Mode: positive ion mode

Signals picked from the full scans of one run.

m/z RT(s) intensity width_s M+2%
445.094 250 3.9e1 3 -
549.115 250 3.8e1 3 -
331.532 250 1.5e1 3 -
660.049 250 1.4e1 5 -
1182.105 250 8.0e1 5 -
664.030 250 3.7e1 4 -
591.578 250 2.8e1 5 -
593.585 250 1.5e1 4 -
1723.279 250 1.3e1 4 -
589.085 251 1.8e1 3 -
901.086 251 1.5e1 4 -
181.045 252 6.5e1 4 -
725.121 252 1.5e1 5 -
177.051 253 3.8e1 5 -
111.024 253 2.4e1 8 -
757.162 254 5.1e1 5 -
186.956 254 2.4e1 4 -
593.110 256 2.9e1 4 -
236.403 256 1.7e1 4 -
1784.329 257 5.7e1 3 -
1837.226 257 5.1e1 3 -
633.079 257 4.8e1 5 -
594.107 257 3.0e1 8 -
595.704 257 2.9e1 5 -
1807.311 257 1.5e1 3 -
552.275 258 6.4e1 3 -
1211.188 258 5.7e1 3 -
529.008 258 5.4e1 4 -
317.050 258 4.8e1 4 -
1061.420 258 2.9e1 2 -
450.083 258 2.8e1 5 -
634.072 258 2.7e1 4 -
143.107 259 1.7e1 3 -
279.160 259 7.1e1 4 -
611.121 260 7.1e1 20 -
577.114 260 4.4e1 5 -
111.988 260 1.4e1 7 -
338.073 260 5.4e1 3 -
593.114 260 4.2e1 4 -
817.171 260 4.1e1 3 -
